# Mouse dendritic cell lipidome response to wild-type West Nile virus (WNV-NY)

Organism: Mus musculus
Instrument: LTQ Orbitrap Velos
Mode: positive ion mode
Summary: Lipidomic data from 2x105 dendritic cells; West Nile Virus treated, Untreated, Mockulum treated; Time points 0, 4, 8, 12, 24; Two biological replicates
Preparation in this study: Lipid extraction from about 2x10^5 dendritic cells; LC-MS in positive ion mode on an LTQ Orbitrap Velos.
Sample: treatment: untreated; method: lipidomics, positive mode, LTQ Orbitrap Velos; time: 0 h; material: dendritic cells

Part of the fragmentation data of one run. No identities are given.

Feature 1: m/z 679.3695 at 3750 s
ProductMz,Int. %
139.1048,2
184.0324,100
185.1316,17
255.1256,3
269.1894,3
310.3488,6
311.2830,3
323.2846,4
339.3820,2
353.4102,3
409.7358,2
417.3588,2
423.4065,4
425.6866,2
450.3794,2
469.3344,6
473.3806,2
484.3983,2
524.1500,2
536.4088,4
538.6203,3
550.5959,3
551.4740,2
555.7115,3
567.4257,3
589.6624,2
605.7220,2
607.5978,15
615.5375,3
623.4906,34
625.4983,2
635.6974,2
647.5070,2
660.9164,7
661.6041,35
662.4828,18

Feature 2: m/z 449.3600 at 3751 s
ProductMz,Int. %
85.1038,14
100.1091,5
109.1074,4
123.1453,3
125.1208,2
135.0907,3
137.1713,3
139.0637,2
141.1421,28
143.1289,5
149.1016,6
151.0761,4
165.1997,2
166.9944,2
179.1689,2
184.1936,40
235.2873,4
239.1715,2
277.3364,3
281.3298,3
289.2122,12
290.1915,32
291.2008,32
307.3224,3
308.2238,10
309.1971,9
319.3777,3
323.3593,2
351.3291,3
393.3069,4
399.3593,4
403.4924,4
413.4257,23
430.4878,8
431.5048,100
433.2428,2

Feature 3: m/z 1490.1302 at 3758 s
ProductMz,Int. %
707.5986,3
708.5416,1
732.5487,94
733.3105,5
746.6046,11
758.5748,100
759.3298,2
772.6301,13
783.5989,3
784.6522,1
817.7332,2
843.7802,1
856.5974,2
915.6747,5
941.7126,7
1431.1630,9

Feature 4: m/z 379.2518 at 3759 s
ProductMz,Int. %
175.0620,2
191.0572,4
193.0728,10
209.0679,5
243.1253,22
259.1204,46
261.1360,64
275.1153,6
277.1312,18
293.1259,2
311.1884,65
327.1836,10
329.1990,100
345.1939,1
379.2519,51

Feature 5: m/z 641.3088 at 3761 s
ProductMz,Int. %
167.2156,1
194.9868,2
249.2375,4
267.2526,46
269.2242,1
283.3000,3
311.2836,2
340.0085,24
371.2950,1
494.5439,1
511.4474,1
561.1052,1
569.5297,1
577.6191,2
584.3611,4
585.3978,4
605.6146,2
609.6637,1
622.1014,3
622.9131,12
624.1583,100
624.9338,1

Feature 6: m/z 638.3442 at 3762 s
ProductMz,Int. %
91.1249,1
95.0848,1
97.1018,2
107.0859,2
109.1020,2
111.1190,1
112.0840,1
147.1182,10
148.1215,5
161.1007,1
164.1552,1
170.1211,1
239.0489,6
255.2328,4
261.7284,1
282.2811,3
283.2647,4
295.1147,2
296.1210,2
311.2957,4
326.1308,1
337.0263,33
338.0303,15
393.0898,36
394.0935,29
449.1359,3
450.1401,2
469.1226,6
470.1249,11
482.3854,1
523.8305,1
525.1848,17
526.1878,62
545.2234,1
581.2482,15
582.2507,100

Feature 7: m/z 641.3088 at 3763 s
ProductMz,Int. %
137.1400,1
151.1313,1
153.1396,2
195.0658,4
213.1050,1
249.2100,5
267.2335,60
283.2856,4
284.2183,2
339.3099,1
339.9838,26
357.2866,1
371.1953,1
389.2515,2
417.3887,1
466.3988,1
469.4118,1
479.4308,1
511.5430,2
543.6277,1
569.0792,1
577.5615,2
578.7979,1
583.4626,2
584.3035,5
585.4398,6
595.7675,2
604.6349,1
605.6342,1
606.6625,2
622.4559,12
623.7065,54
624.3552,100

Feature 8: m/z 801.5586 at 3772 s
ProductMz,Int. %
93.0120,2
116.9689,8
125.0011,6
129.1218,2
136.0716,2
184.0747,100
185.0782,11
195.0376,4
219.1761,52
219.2435,2
221.8825,2
332.2345,2
452.5480,2
457.9331,2
720.6242,3

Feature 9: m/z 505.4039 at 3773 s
ProductMz,Int. %
163.2088,3
195.2339,2
222.0800,2
225.2734,2
235.2430,3
249.2172,5
253.2665,3
267.3044,8
281.3523,5
282.2193,7
283.2266,9
287.3377,2
303.3283,2
305.2543,3
309.3620,3
339.4120,3
345.4041,2
351.4260,4
355.2109,4
375.4529,3
389.0533,2
406.7133,2
418.2837,4
431.5005,4
433.5079,22
439.4402,2
445.5273,9
449.4463,10
451.5370,4
459.4799,7
469.4856,8
474.2847,5
487.5534,100
488.3639,37
489.1746,4
497.2784,3

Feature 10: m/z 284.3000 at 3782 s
ProductMz,Int. %
95.1263,1
109.1297,2
111.1353,1
116.1381,2
123.0531,1
124.1155,1
125.1211,2
129.1114,2
130.0965,4
137.1665,4
139.1386,2
140.1556,2
142.1495,3
143.1603,2
151.1833,2
152.1776,1
156.1422,1
157.1899,2
164.1753,2
165.1184,2
168.1913,2
169.1816,2
177.1102,1
179.1747,1
193.0923,2
199.1946,1
223.0791,1
225.2619,1
228.2061,2
229.2867,3
239.2952,1
242.2291,1
249.2166,44
250.0920,4
266.2635,35
267.2202,100

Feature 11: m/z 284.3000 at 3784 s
ProductMz,Int. %
102.0897,3
122.1040,2
128.1615,2
129.1382,4
136.0790,2
138.9975,1
143.1808,2
152.1324,1
153.1908,1
154.1610,2
157.1832,3
158.1277,9
165.1817,2
171.0807,2
172.0632,2
178.1894,3
182.1412,2
185.1399,2
186.2077,3
192.1842,5
193.2405,3
200.2407,2
211.1892,2
212.1650,2
213.1979,3
214.2212,3
223.1446,1
224.2324,2
227.1579,2
228.2289,2
230.2506,6
242.2876,1
248.2768,20
256.1878,11
267.2866,100
268.0642,2

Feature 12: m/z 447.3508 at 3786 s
ProductMz,Int. %
83.0988,2
85.1037,23
141.0646,69
141.8672,1
149.0063,6
289.0428,100
289.9895,2
303.1694,1
307.1525,36
411.3626,1
429.4704,2
430.5115,1

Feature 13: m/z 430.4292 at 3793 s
ProductMz,Int. %
109.1153,5
122.9591,3
137.1237,3
173.1340,3
174.1900,3
177.0919,3
182.0132,3
193.0432,4
208.9716,16
210.8980,6
250.1396,5
263.2290,5
264.2701,5
275.3067,5
283.1040,4
290.3419,4
297.2640,5
306.0428,3
311.3622,54
318.9495,65
320.2547,11
320.9823,100
332.2329,8
335.3589,3
341.1796,22
342.1337,62
343.0875,46
360.3549,5
370.3461,9
374.3546,9
385.3956,3
394.9267,5
395.6977,5
402.4195,4
413.4356,69
430.4321,67

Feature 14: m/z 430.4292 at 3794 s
ProductMz,Int. %
143.1582,4
165.1168,4
175.1634,5
178.1484,4
181.1681,4
182.0358,4
208.9871,12
211.0755,8
221.9056,5
261.2890,8
262.2142,16
264.1342,6
275.2525,5
289.1879,7
292.3390,4
297.3341,4
305.1749,5
318.0995,5
318.9529,39
319.9226,4
320.9312,100
331.3916,10
332.2348,15
333.3518,5
341.1396,32
342.0841,87
343.0880,33
346.3351,5
347.4252,8
370.3964,7
371.2269,5
373.4207,7
374.2917,14
375.4340,10
413.3650,98
414.1712,5

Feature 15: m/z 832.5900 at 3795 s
ProductMz,Int. %
184.0298,100
225.1561,1
354.9943,5
504.3446,2
568.4174,1
647.5685,2
648.6190,4
649.6064,3
771.6670,3
772.6030,28
773.5734,14
776.7194,2
814.7332,3
815.7832,2

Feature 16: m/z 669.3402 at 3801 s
ProductMz,Int. %
151.1326,2
165.1435,1
181.0787,2
193.2281,1
195.1512,1
199.2041,1
227.2845,2
269.2443,2
277.3127,11
283.2755,5
284.3196,2
295.2480,81
311.2949,6
325.3497,1
339.9897,24
356.8842,1
412.3083,1
438.3752,1
440.7715,2
467.3477,2
522.6303,1
524.5710,3
546.0644,1
593.3727,1
597.4460,2
611.4982,1
612.8029,3
613.5565,3
623.6008,2
624.4256,6
633.6936,2
634.5754,1
648.7695,1
650.6536,13
651.7565,44
652.3864,100

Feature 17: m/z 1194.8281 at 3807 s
ProductMz,Int. %
563.2743,19
619.3322,24
675.3834,37
676.0701,1
727.2065,2
727.8920,2
729.2550,70
730.3308,1
731.4594,60
732.5572,1
783.4149,2
785.2094,100
786.0934,5
787.4829,11
840.5420,26
841.4078,77
842.1038,5
843.5031,13
896.1538,6
897.3617,52
898.1208,2
898.9225,1
899.6323,10
952.3950,1
953.4376,16

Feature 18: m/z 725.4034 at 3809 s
ProductMz,Int. %
203.2258,1
237.0984,1
266.3201,2
267.3160,2
269.1660,1
311.2284,1
333.3384,14
336.1967,11
337.3428,5
340.0516,11
351.2995,50
361.2314,28
362.2311,40
363.3077,6
364.2501,100
365.2228,79
365.9873,2
388.1573,2
389.3578,5
390.3258,9
391.3564,4
454.3687,1
487.2165,2
583.5298,2
584.5934,12
613.4526,1
666.4921,18
667.4183,2
669.4619,2
681.6880,3
682.6307,2
706.6746,5
707.5883,47
708.4003,31

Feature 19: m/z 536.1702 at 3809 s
ProductMz,Int. %
97.1021,1
147.0668,1
149.0462,47
167.0569,20
221.0863,10
223.0656,10
225.0446,3
239.0970,7
253.2663,4
254.2504,14
255.2538,3
271.2769,8
272.2807,2
279.2827,1
280.2661,5
281.0537,48
281.2719,1
281.2988,1
282.2816,5
283.2852,1
297.0849,2
297.2930,3
299.0644,100
299.3082,3
307.3138,4
308.2971,14
309.3008,4
325.3242,8
326.3274,2
326.9684,4
341.0209,7
344.9794,20
355.0728,3
359.0313,16
415.0406,50
503.1120,4

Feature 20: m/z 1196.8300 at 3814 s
ProductMz,Int. %
163.1131,4
205.1238,8
219.1761,69
220.1796,27
415.1780,10
416.1821,10
417.1851,4
471.2430,8
472.2494,6
528.3073,4
563.2320,62
564.2350,100
565.2386,45
619.2956,28
620.2993,59
621.3019,33
675.3591,31
676.3616,68
677.3645,51
712.2850,9
713.2949,5
729.2932,5
730.3008,14
731.4200,31
732.4247,75
733.4272,61
768.3503,4
787.4833,5
788.4869,29
789.4910,29
824.4149,5
843.5487,4
844.5515,26
845.5551,30
900.6125,16
901.6158,35

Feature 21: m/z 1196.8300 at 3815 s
ProductMz,Int. %
563.3282,13
564.3082,19
565.2885,9
619.3698,14
620.3510,26
621.3907,14
675.4539,22
676.4177,46
677.4227,22
728.1575,5
729.3857,43
730.3611,74
731.3928,68
732.4772,63
733.5035,41
784.2570,6
785.4109,51
786.3979,100
787.3744,74
788.6351,12
789.6208,9
840.8517,15
841.7319,54
842.6230,94
843.5057,63
844.5979,11
845.7340,14
896.6460,3
897.4399,16
898.4480,57
899.4661,54
900.6483,11
901.6991,13
953.3904,4
954.5187,15
955.5471,17

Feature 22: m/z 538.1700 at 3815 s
ProductMz,Int. %
149.0462,26
150.0450,4
151.0430,8
167.0569,11
168.0567,3
169.0531,2
221.0862,3
223.0662,4
253.2657,5
254.2502,21
255.2535,3
271.2768,8
281.0537,15
281.2976,22
282.0541,8
282.2816,100
283.0510,14
283.2850,9
299.0643,29
299.3084,40
300.0646,16
300.3110,3
301.0616,33
309.3277,5
310.3128,19
327.3397,7
343.0188,3
344.9785,5
345.9807,4
346.9767,8
359.0314,4
361.0289,6
415.0414,3
416.0421,5
417.0383,22
447.4239,4

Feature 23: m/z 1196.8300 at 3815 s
ProductMz,Int. %
563.2822,12
564.2620,20
565.2567,11
619.3375,16
620.3446,24
621.3841,11
675.3745,17
676.3937,40
677.4531,24
728.1348,5
729.2437,35
730.3055,64
731.3716,69
732.4618,62
733.4539,39
784.1407,5
785.2814,41
786.3097,100
787.3094,74
788.4758,15
789.5271,8
840.0936,3
840.8542,11
841.6311,48
842.5051,86
843.4417,76
844.5654,10
845.6571,10
897.2061,15
898.3615,55
899.3934,54
900.6537,11
901.6823,13
954.0010,6
954.7229,12
955.5276,12

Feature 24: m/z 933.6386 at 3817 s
ProductMz,Int. %
308.1924,2
313.3025,2
331.1693,2
355.8350,2
369.4120,3
451.7187,2
453.7719,2
458.4449,2
487.7692,2
518.0977,7
526.2910,2
547.5726,3
548.5377,1
573.6167,5
599.2922,2
623.8031,2
658.9368,2
664.5545,4
677.7080,2
700.7156,2
743.5654,2
748.5833,1
765.4495,6
807.7095,2
821.5613,8
822.3984,2
825.9307,1
842.5441,2
873.6442,2
877.5552,89
878.4629,8
883.5365,2
890.0653,4
903.3347,2
915.7252,11
933.6274,100

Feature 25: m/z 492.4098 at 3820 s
ProductMz,Int. %
228.2205,26
247.2342,2
265.2970,4
281.3096,1
282.2935,46
283.2736,1
408.4647,1
436.3443,2
437.1361,4
445.9079,2
447.3427,100
448.1108,3
473.8283,2
475.5575,4

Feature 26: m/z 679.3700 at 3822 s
ProductMz,Int. %
183.9613,20
193.2098,3
195.1707,2
221.2804,4
305.3805,16
309.2950,3
310.2918,7
321.9866,55
323.3149,100
339.3529,5
341.3009,3
357.1008,3
367.4273,2
391.4286,3
395.4850,5
415.4530,2
423.3763,7
437.4416,4
451.4973,5
473.0859,3
479.4445,3
538.5703,4
555.6477,2
561.5961,2
589.7174,2
607.6375,10
615.7642,2
623.4305,19
624.0497,2
625.5823,3
636.4496,2
643.7045,2
660.7898,22
661.6646,58
662.4070,92
663.3101,3

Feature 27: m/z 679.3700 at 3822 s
ProductMz,Int. %
184.0437,18
185.0530,3
213.0708,2
305.2738,27
310.3008,3
311.1656,2
322.0972,29
323.3680,100
339.4030,2
371.1177,4
379.2644,2
395.3990,2
411.3456,3
423.5186,2
435.5094,2
436.4983,2
447.4913,2
450.4351,2
451.4308,3
493.5641,2
507.5859,2
519.4964,2
538.6840,2
550.4277,2
562.1658,2
567.5038,6
605.3134,2
607.6085,8
621.9859,2
623.4747,9
649.4944,2
659.8732,3
660.9197,16
661.6709,39
662.3499,81
662.9946,2

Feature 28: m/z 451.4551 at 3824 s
ProductMz,Int. %
95.0837,2
97.0988,2
109.1281,2
111.1268,2
125.1485,2
137.0987,2
149.1334,2
151.1654,1
167.0904,1
177.2240,2
181.2036,2
195.1809,2
209.1970,2
223.1895,2
227.1492,2
237.2428,2
247.2878,2
255.2458,2
265.3044,2
269.2629,2
279.3499,2
282.3012,3
283.3561,3
321.3044,2
359.4087,5
377.4040,17
379.3900,9
381.4265,1
395.1996,3
397.4397,100
398.3531,2
415.4716,9
416.4456,2
432.4510,3
433.5011,29
434.4252,4

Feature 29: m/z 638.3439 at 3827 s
ProductMz,Int. %
93.0718,1
269.2487,2
283.2633,2
311.2974,1
337.0266,3
338.0296,1
393.0898,8
394.0938,6
470.1261,1
525.1837,8
526.1873,25
581.2476,14
582.2507,100

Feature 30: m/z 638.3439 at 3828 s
ProductMz,Int. %
283.1544,1
367.2813,1
368.4147,1
525.1736,2
526.1796,4
565.5524,1
566.6703,1
581.2596,18
582.2623,100
583.1852,4
619.6720,2
620.7661,12
621.4448,18

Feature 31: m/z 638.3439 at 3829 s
ProductMz,Int. %
367.2895,2
368.4069,1
525.3231,2
526.2405,3
565.5771,2
566.5601,1
581.1995,18
582.2839,100
583.4303,3
603.5183,1
619.6804,2
620.8309,11
621.4449,18

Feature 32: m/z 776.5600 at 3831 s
ProductMz,Int. %
184.0157,4
185.0573,1
292.3381,2
293.2846,2
364.1933,3
385.2851,21
386.2731,33
387.2686,30
388.1888,1
390.2811,97
391.2734,100
392.2686,64
413.3297,2
435.4865,2
436.4109,4
437.3887,2
509.3565,1
510.3985,1
591.5641,2
634.6874,2
635.5526,36
663.4819,5
718.6132,1
758.5236,43
759.5605,2

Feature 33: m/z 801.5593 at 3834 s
ProductMz,Int. %
184.0140,7
185.0632,1
203.1130,6
219.1628,100
448.1402,1
504.2250,3
560.2806,3
616.2762,2
660.6759,4
728.3331,10
742.9020,1
781.9258,1
783.0209,5
783.9071,11
784.5533,27

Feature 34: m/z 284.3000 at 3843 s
ProductMz,Int. %
102.0273,3
111.1185,2
112.0625,1
123.0875,2
127.1047,3
136.1171,3
137.1159,2
140.1557,1
142.0603,4
143.1823,3
144.0642,2
150.1201,2
151.1766,3
158.1966,12
164.1789,2
165.1967,2
171.2047,3
177.0977,2
179.1440,1
183.1952,1
185.1775,3
192.1791,1
196.1763,1
199.2168,2
212.1473,4
213.2585,2
224.2268,2
227.2447,1
228.2568,4
242.1672,3
247.2998,6
248.2336,19
249.1958,52
256.2667,7
266.2153,37
267.2372,100

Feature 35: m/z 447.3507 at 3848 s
ProductMz,Int. %
85.0925,22
99.1213,21
141.0756,65
141.8387,1
149.0540,7
286.7655,1
287.7764,3
289.0912,100
289.9495,2
307.1703,30
428.7204,1
429.4636,4

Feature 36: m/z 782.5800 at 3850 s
ProductMz,Int. %
184.0340,100
184.8455,4
390.4423,1
496.3858,2
509.5705,1
526.3345,1
599.6222,2
627.7229,2
639.6584,1
640.6561,3
641.6587,21
722.6504,3
723.5586,10
724.6094,6
764.7021,3
765.7463,3

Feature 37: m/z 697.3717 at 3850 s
ProductMz,Int. %
195.1889,2
209.2444,2
223.2333,2
269.2223,1
283.2473,15
297.2496,1
305.3412,26
311.2492,10
312.3617,4
322.3436,3
323.2969,100
324.6909,1
339.9915,33
341.1247,3
435.3062,2
437.5155,1
441.4544,2
445.4808,2
454.6844,1
491.4221,3
507.7043,1
513.0187,2
524.5826,1
529.5348,1
565.1384,1
571.4822,2
585.3142,1
641.3790,3
651.6154,1
653.5678,2
655.5607,1
662.7397,1
678.7121,13
679.6823,32
680.3712,89
688.1220,2

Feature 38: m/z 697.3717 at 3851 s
ProductMz,Int. %
153.1981,2
165.0761,1
181.1346,1
183.2306,1
221.1682,1
223.2298,1
283.2677,5
297.2645,1
305.2834,15
311.3122,7
312.3368,2
323.2812,100
323.9923,2
325.3709,2
339.9328,27
341.0915,3
357.0690,2
424.5104,2
440.4975,2
441.4191,2
445.4042,3
491.4552,1
523.6265,1
568.5969,1
573.6937,1
602.0673,1
608.8148,1
615.5737,1
625.5626,2
637.1287,1
641.5082,3
651.8196,1
654.5272,3
678.4753,8
679.8121,36
680.4897,58

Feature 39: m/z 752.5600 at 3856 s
ProductMz,Int. %
266.3126,2
267.2122,1
293.2985,2
361.3239,18
362.3116,24
363.3144,18
364.3060,64
365.2972,76
366.2939,33
387.3123,19
388.3489,35
389.3762,32
390.3162,74
391.3043,100
392.2874,69
392.9454,3
610.7190,2
611.6150,38
733.9424,5
734.6276,56
735.5211,4
752.5500,2

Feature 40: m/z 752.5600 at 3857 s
ProductMz,Int. %
267.2864,2
269.2889,1
293.2809,2
361.2655,16
362.2949,22
363.3016,17
364.2807,62
365.2817,70
366.2725,32
367.2697,1
387.3143,18
388.3111,33
389.3613,30
390.3079,66
391.2999,100
392.2998,69
611.5542,42
732.6615,1
733.8912,5
734.6207,55
735.5210,3
